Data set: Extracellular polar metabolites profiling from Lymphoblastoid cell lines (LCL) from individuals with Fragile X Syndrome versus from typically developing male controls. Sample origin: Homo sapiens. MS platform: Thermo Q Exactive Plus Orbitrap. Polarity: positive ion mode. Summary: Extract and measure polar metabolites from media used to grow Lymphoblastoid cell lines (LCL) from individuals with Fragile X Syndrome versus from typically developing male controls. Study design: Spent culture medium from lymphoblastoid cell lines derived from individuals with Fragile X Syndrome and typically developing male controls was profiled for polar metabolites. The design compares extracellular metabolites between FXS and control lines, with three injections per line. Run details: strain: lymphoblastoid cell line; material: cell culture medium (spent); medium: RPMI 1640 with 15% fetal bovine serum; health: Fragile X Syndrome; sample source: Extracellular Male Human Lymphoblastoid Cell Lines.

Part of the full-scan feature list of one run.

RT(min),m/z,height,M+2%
9.39,284.994,5.4e5,12
9.41,241.031,1.4e7,9
9.41,156.077,9.3e6,-
9.41,263.013,3.6e6,8
9.41,285.020,6.1e5,-
9.46,115.123,2.3e6,-
9.49,104.107,8.1e6,-
9.56,305.097,1.0e6,-
9.56,118.086,7.2e5,-
9.58,111.092,1.4e6,-
9.63,203.006,4.6e5,22
9.66,104.107,4.6e7,-
9.66,74.097,1.3e7,-
9.66,130.050,1.6e6,-
9.66,96.081,1.2e6,-
9.66,148.060,1.0e6,-
9.66,438.841,4.4e5,-
9.73,218.124,6.9e5,-
9.80,131.118,4.7e5,-
9.85,115.123,2.4e6,-
9.90,88.076,7.0e6,-
9.90,96.081,1.2e6,-
9.90,105.104,8.7e5,-
9.92,104.104,1.6e6,-
9.94,105.110,1.3e7,-
9.97,104.107,2.3e8,-
9.97,171.149,2.7e6,-
9.99,142.948,5.0e5,-
10.02,105.104,8.4e5,-
10.06,87.092,7.8e5,-
10.14,115.123,2.3e6,-
10.16,74.097,1.3e7,-
10.16,337.171,1.8e6,-
10.16,123.040,1.7e6,-
10.16,295.149,1.2e6,-
10.18,156.077,1.7e6,-
10.21,72.081,1.9e6,-
10.23,265.111,4.9e6,5
10.23,144.048,9.5e5,-
10.23,130.050,5.5e5,-
10.26,122.071,2.4e6,-
10.28,74.097,1.3e7,-
10.28,87.092,7.0e5,-
10.28,112.087,4.1e5,-
10.35,88.076,6.6e6,-
10.35,115.123,2.2e6,-
10.38,105.111,1.3e6,-
10.43,123.040,1.7e6,-
10.45,175.144,2.5e6,-
10.52,87.092,6.4e5,-
10.52,90.092,5.4e5,-
10.60,123.040,1.8e6,-
10.62,74.097,1.3e7,-
10.62,203.150,1.0e7,-
10.77,104.107,5.3e6,-
10.77,222.116,1.5e6,-
10.77,100.112,4.1e5,-
10.79,74.097,1.3e7,-
10.79,90.092,5.7e5,-
10.86,189.090,7.3e5,5
10.96,88.076,5.9e6,-
10.98,74.097,1.1e7,-
11.03,74.097,1.0e7,-
11.06,88.076,5.1e6,-
11.08,86.097,5.0e5,-
11.11,111.092,9.8e5,-
11.18,123.040,2.0e6,-
11.33,88.076,5.0e6,-
11.33,117.074,4.6e5,-
11.35,88.076,4.8e6,-
11.37,189.159,4.6e6,-
11.40,70.066,1.8e6,-
11.47,116.090,5.7e5,-
11.52,116.071,2.9e7,-
11.52,133.097,2.6e7,-
11.52,70.066,2.9e6,-
11.52,177.087,2.2e6,2
11.52,117.074,1.6e6,-
11.52,134.100,1.5e6,-
11.52,177.061,7.2e5,-
11.52,155.079,6.9e5,-
11.57,115.087,1.0e7,-
11.57,116.090,5.6e5,-
11.59,274.092,7.4e5,-
11.64,657.234,4.3e5,-
11.67,74.097,7.3e6,-
11.71,74.097,7.4e6,-
11.81,74.097,8.5e6,-
11.91,74.097,1.0e7,-
11.93,123.040,2.0e6,-
11.93,161.128,1.8e6,-
12.08,88.076,5.2e6,-
12.15,74.097,1.1e7,-
12.15,88.076,5.5e6,-
12.23,123.040,2.1e6,-
12.25,74.097,1.1e7,-
12.25,160.076,6.4e5,-
12.28,128.954,4.8e5,-
12.32,130.086,9.1e5,-
12.42,104.107,3.4e6,-
